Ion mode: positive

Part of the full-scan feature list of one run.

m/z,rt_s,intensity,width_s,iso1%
155.000,457,2.0e1,3,-
496.229,458,3.2e1,6,-
162.140,458,7.3e1,10,-
135.119,458,5.9e1,10,-
485.254,458,5.8e1,5,-
720.420,458,3.2e1,3,38
865.390,458,2.5e1,6,-
119.088,459,5.5e1,11,-
121.102,459,4.6e1,6,-
376.312,459,4.2e1,4,-
105.072,459,3.2e1,7,-
259.209,459,1.9e1,5,-
213.154,459,6.6e1,4,-
133.105,459,5.9e1,14,-
354.241,459,5.8e1,6,-
480.231,459,5.4e1,6,-
362.302,459,3.6e1,6,-
596.330,459,3.4e1,4,-
107.092,459,1.5e1,5,-
307.092,460,5.9e1,2,-
137.135,460,5.0e1,10,-
102.094,460,1.5e1,8,-
310.106,461,2.2e1,8,-
596.318,461,2.0e1,6,-
107.084,461,2.0e1,3,-
280.097,461,2.5e1,4,-
128.952,462,2.8e1,5,-
237.146,463,2.9e1,5,-
198.162,463,2.8e1,11,-
270.092,463,2.7e1,6,-
273.088,464,4.7e1,11,-
239.073,464,3.0e1,4,-
749.318,464,3.9e1,4,-
538.157,464,2.1e1,3,-
111.989,465,1.4e1,3,-
485.247,465,6.7e1,6,-
552.341,466,1.9e1,6,-
139.988,467,1.8e1,7,-
112.017,468,4.3e1,12,-
186.964,468,4.1e1,6,-
139.995,468,1.7e1,4,-
111.985,469,2.9e1,4,-
102.093,470,1.5e1,7,-
171.997,470,1.5e1,8,-
602.363,471,4.7e1,10,-
257.231,471,6.4e1,12,-
682.282,471,2.7e1,11,-
576.195,471,1.5e1,4,-
603.348,471,1.5e1,4,-
505.292,472,4.4e1,9,23
115.969,472,2.2e1,2,-
283.244,472,5.2e1,8,-
249.071,472,1.5e1,3,-
299.242,473,5.5e1,14,-
607.324,473,4.9e1,3,-
486.298,473,1.4e1,4,-
186.964,474,4.2e1,6,-
547.297,474,3.8e1,3,-
636.239,474,3.5e1,5,-
169.979,474,1.4e1,5,-
158.006,474,1.7e1,11,-
130.971,475,5.4e1,19,-
641.260,475,2.2e1,7,36
603.364,476,1.8e1,7,-
241.890,476,1.5e1,9,-
529.298,476,1.4e1,3,-
680.284,477,2.7e1,5,44
487.298,477,2.4e1,7,-
620.264,477,1.4e1,5,-
623.285,478,1.7e1,9,-
130.968,478,5.1e1,5,-
607.321,478,4.9e1,11,-
679.273,478,2.9e1,10,-
608.313,478,1.5e1,6,-
111.991,479,2.8e1,3,-
680.273,479,2.5e1,6,-
312.116,479,1.8e1,4,-
283.250,479,4.7e1,8,-
302.265,479,2.8e1,11,-
639.254,480,6.8e1,6,37
302.259,480,3.4e1,10,-
565.298,480,1.8e1,4,-
609.315,481,1.4e1,10,-
169.976,482,1.9e1,8,-
568.326,482,6.0e1,5,-
547.300,483,4.4e1,9,-
115.971,483,1.8e1,4,-
201.015,483,1.4e1,9,-
636.235,483,3.2e1,3,-
102.093,483,1.9e1,4,-
529.283,484,1.7e1,5,-
186.958,485,4.0e1,6,-
112.960,486,1.6e1,5,-
149.024,486,1.6e1,3,-
111.989,486,2.1e1,5,-
128.953,487,4.8e1,9,-
143.967,487,1.5e1,3,-
182.983,488,1.5e1,5,-
143.959,491,1.5e1,9,-
141.961,493,7.5e1,2,-
115.971,493,2.3e1,6,-
128.955,494,6.7e1,66,-
182.987,494,2.7e1,5,-
115.967,494,2.5e1,24,-
169.982,494,1.9e1,9,-
130.969,495,6.0e1,14,-
186.963,497,6.2e1,24,-
100.511,497,2.6e1,37,-
182.992,498,1.7e1,4,-
141.961,498,7.2e1,6,-
228.196,498,2.7e1,14,-
139.990,499,2.0e1,9,-
159.970,499,1.5e1,10,-
111.984,500,2.9e1,12,-
156.975,501,1.8e1,3,-
112.960,501,1.7e1,10,-
102.091,501,1.7e1,4,-
169.979,502,1.9e1,7,-
154.996,503,2.2e1,4,-
201.009,503,1.4e1,6,-
184.987,504,1.4e1,3,-
115.970,504,2.1e1,8,-
182.993,505,2.1e1,4,-
143.964,505,1.5e1,4,-
636.225,507,1.4e1,4,-
158.005,509,1.5e1,10,-
111.522,509,1.6e1,13,-
139.990,511,2.3e1,5,-
241.892,511,1.9e1,7,-
547.300,512,2.2e1,2,-
565.316,512,1.5e1,3,-
100.509,513,2.4e1,19,-
145.934,514,1.8e1,7,-
113.063,514,1.6e1,5,-
265.108,515,3.5e1,7,-
114.970,515,1.5e1,13,-
139.992,516,2.5e1,6,-
111.522,516,2.0e1,15,-
102.093,516,1.6e1,5,-
241.883,516,1.4e1,4,-
156.973,518,1.7e1,8,-
154.994,519,2.1e1,7,-
182.986,519,2.0e1,9,-
112.018,519,5.6e1,66,-
169.980,519,2.3e1,5,-
159.971,519,2.0e1,4,-
158.006,520,1.7e1,8,-
186.962,521,5.1e1,41,-
111.984,521,2.2e1,5,-
169.979,523,1.4e1,4,-
139.988,524,2.4e1,6,-
110.020,526,3.3e1,74,-
130.969,527,5.7e1,20,-
143.965,529,2.2e1,7,-
112.961,529,1.8e1,4,-
130.970,530,5.3e1,28,12
100.511,531,2.8e1,35,-
111.524,531,1.8e1,6,-
171.998,531,1.6e1,8,-
128.956,533,5.6e1,12,-
182.991,533,2.1e1,5,-
100.507,534,2.4e1,4,-
115.969,535,2.6e1,8,-
111.986,535,1.7e1,4,-
159.970,536,1.5e1,6,-
241.889,536,1.4e1,3,-
143.961,537,1.8e1,4,-
158.007,537,1.6e1,5,-
102.093,537,1.5e1,9,-
147.072,539,1.8e1,2,-
241.886,539,1.7e1,5,-
790.393,539,6.6e1,5,-
826.280,539,2.1e1,7,76
434.246,539,1.9e1,4,-
267.127,540,7.5e1,6,-
486.104,540,5.1e1,3,-
281.103,540,3.3e1,3,-
487.123,540,2.6e1,4,-
489.258,540,2.5e1,5,-
106.080,540,1.9e1,4,-
487.114,540,3.1e1,8,-
281.109,541,4.4e1,3,-
796.355,541,1.9e1,6,-
111.522,541,1.7e1,9,-
169.979,542,1.6e1,4,-
115.968,543,2.5e1,9,-
419.239,544,3.7e1,9,-
321.045,544,1.8e1,10,-
467.242,545,2.6e1,2,-
158.006,545,1.5e1,4,-
184.990,546,1.8e1,7,-
488.276,546,2.2e1,5,-
101.071,546,1.4e1,6,-
419.234,547,3.7e1,2,-
425.148,547,4.8e1,10,-
169.985,548,1.5e1,4,-
241.889,548,2.0e1,5,-
102.094,548,1.8e1,6,-
171.990,548,1.4e1,9,-
389.190,549,5.1e1,4,-
366.050,549,2.6e1,10,-
321.057,549,1.9e1,8,-
141.964,550,7.5e1,14,-
390.208,550,1.4e1,4,-
106.076,551,1.9e1,8,-
143.967,551,1.5e1,8,-
790.393,551,6.2e1,11,-
389.198,552,5.9e1,4,-
369.174,553,3.6e1,8,-
434.252,553,1.9e1,8,-
486.110,553,5.5e1,14,-
128.957,553,4.8e1,3,-
795.353,553,3.0e1,16,-
201.011,553,1.8e1,4,-
154.996,554,2.5e1,6,-
111.984,554,2.3e1,7,-
115.970,554,2.3e1,6,-
323.045,554,1.6e1,7,-
241.889,556,2.7e1,3,-
111.988,557,2.7e1,5,-
139.993,557,2.7e1,15,-
171.998,557,1.5e1,8,-
115.965,557,2.4e1,15,-
184.991,558,1.4e1,5,-
112.962,558,2.1e1,7,-
182.985,559,2.3e1,7,-
102.095,560,1.5e1,3,-
130.971,563,5.7e1,15,-
128.954,564,5.5e1,20,-
154.996,566,2.5e1,3,-
275.206,567,2.0e1,4,-
111.521,568,2.0e1,18,-
169.982,568,1.6e1,16,-
111.984,569,2.2e1,8,-
113.967,573,7.4e1,52,-
155.001,573,2.3e1,5,-
194.119,573,1.5e1,4,-
111.523,574,2.0e1,7,-
115.968,574,2.4e1,12,-
100.510,575,3.1e1,28,-
111.986,575,2.2e1,5,-
114.978,575,1.5e1,5,-
154.995,579,2.8e1,9,-
117.958,580,1.6e1,6,-
182.986,580,2.3e1,7,-
186.963,582,5.1e1,17,-
128.953,582,4.6e1,8,-
201.006,583,1.4e1,4,-
194.120,584,1.6e1,4,-
139.987,585,3.0e1,3,-
158.006,585,1.6e1,9,-
141.964,585,7.0e1,9,-
241.891,585,2.6e1,6,-
112.963,585,2.1e1,6,-
182.988,587,2.4e1,4,-
183.084,587,5.9e1,9,-
110.019,587,4.1e1,47,-
111.988,587,2.1e1,3,-
143.960,587,1.6e1,5,-
128.956,588,5.7e1,38,-
115.970,588,2.0e1,6,-
154.992,588,1.9e1,7,-
113.967,591,6.8e1,32,-
139.992,591,3.8e1,18,-
186.963,592,5.6e1,18,-
169.983,592,1.5e1,9,-
143.965,593,2.0e1,7,-
115.965,593,2.4e1,9,-
415.214,595,2.9e1,3,-
111.522,595,2.4e1,25,-
128.953,595,4.7e1,12,-
241.893,596,1.7e1,4,-
183.084,598,6.9e1,7,19
241.887,598,1.9e1,4,-
130.973,599,4.9e1,4,-
115.969,600,2.7e1,12,-
141.961,600,6.4e1,8,-
154.998,602,1.8e1,3,-
112.521,603,1.6e1,9,-
111.986,604,2.1e1,9,-
139.996,605,2.8e1,7,-
100.511,605,2.7e1,11,-
111.520,605,1.8e1,7,-
182.981,606,1.9e1,5,-
113.018,606,1.4e1,14,-
135.120,606,2.1e1,5,-
361.323,607,1.5e1,5,-
346.306,608,4.8e1,6,-
184.987,608,1.9e1,3,-
498.324,609,3.5e1,4,-
704.337,609,1.4e1,7,-
261.228,609,5.3e1,11,-
366.152,609,3.6e1,5,-
112.962,609,1.7e1,13,-
295.228,610,1.4e1,5,-
360.322,610,5.3e1,4,-
367.157,611,6.4e1,6,-
115.966,611,2.2e1,11,-
415.218,611,4.5e1,14,-
460.276,611,4.1e1,7,-
677.378,612,3.1e1,6,-
446.264,612,2.5e1,3,-
182.985,612,2.4e1,10,-
241.885,612,1.8e1,5,-
184.986,613,1.9e1,2,-
111.982,614,2.7e1,7,-
111.519,614,2.0e1,9,-
366.159,614,4.2e1,7,-
135.121,614,3.3e1,11,-
571.256,614,1.9e1,8,-
368.647,614,1.4e1,8,-
130.970,615,4.2e1,21,-
660.382,615,3.5e1,11,-
135.118,615,2.6e1,12,-
241.889,615,1.9e1,5,-
117.962,616,1.7e1,4,-
360.314,616,7.0e1,6,-
143.965,617,2.5e1,4,-
569.247,617,1.8e1,9,-
1032.548,617,1.5e1,7,-
704.355,618,1.8e1,4,-
360.320,618,5.8e1,7,-
346.306,618,5.7e1,11,-
732.303,618,2.0e1,5,-
128.953,620,5.3e1,9,-
111.524,620,1.9e1,2,-
521.286,621,2.1e1,8,-
492.280,621,1.8e1,7,-
516.318,622,1.9e1,5,-
404.348,623,2.7e1,4,-
368.160,623,4.4e1,4,-
498.323,623,3.1e1,6,-
477.286,623,3.0e1,3,-
111.986,624,2.4e1,17,-
368.151,625,6.2e1,17,-
702.357,625,1.7e1,2,-
779.316,625,1.4e1,5,-
677.390,625,5.6e1,10,-
243.215,625,2.6e1,4,-
361.321,625,1.9e1,3,-
678.384,625,1.6e1,5,-
704.349,626,4.4e1,6,-
366.650,626,2.4e1,8,-
154.999,626,2.1e1,4,-
262.226,626,1.9e1,6,-
515.330,626,5.3e1,7,-
705.339,627,6.9e1,6,60
115.970,627,3.2e1,9,-
568.248,627,1.9e1,8,-
336.277,627,3.5e1,5,-
571.249,627,2.9e1,9,-
706.838,627,2.5e1,4,-
309.205,627,1.4e1,4,-
577.275,628,2.0e1,4,-
460.267,628,1.9e1,4,-
293.219,628,1.7e1,3,-
390.326,628,1.5e1,8,-
130.968,628,3.2e1,8,-
595.295,629,3.1e1,4,-
140.999,629,1.7e1,4,-
143.965,631,2.4e1,8,-
115.964,632,2.6e1,6,-
275.206,635,2.1e1,7,-
184.991,636,1.6e1,6,-
243.893,636,1.4e1,6,-
128.955,636,4.0e1,16,-
186.961,636,3.9e1,12,-
141.000,636,1.9e1,8,-
113.017,636,1.9e1,6,-
293.219,636,1.4e1,4,-
492.279,637,3.6e1,10,-
115.968,637,2.7e1,16,-
595.303,637,2.0e1,10,-
354.284,637,4.3e1,6,-
497.310,637,2.2e1,8,-
159.968,637,1.4e1,4,-
182.986,638,2.1e1,5,-
241.893,639,2.1e1,6,-
112.521,639,1.7e1,4,-
159.971,641,1.4e1,5,-
515.329,642,2.0e1,9,-
677.381,642,1.7e1,8,-
354.279,643,7.2e1,10,-
367.155,643,5.3e1,3,-
695.422,643,5.1e1,8,-
368.155,643,2.3e1,4,-
696.413,643,1.8e1,5,-
112.964,643,1.6e1,6,-
158.004,643,1.5e1,4,-
261.227,643,5.1e1,7,-
184.988,643,2.2e1,5,-
705.846,643,1.6e1,4,-
497.324,644,2.9e1,6,-
367.652,644,1.9e1,2,-
335.263,644,6.9e1,8,-
336.273,644,2.1e1,5,-
113.967,645,6.7e1,41,-
130.972,645,3.6e1,8,-
595.299,646,3.6e1,7,-
141.963,646,7.5e1,7,-
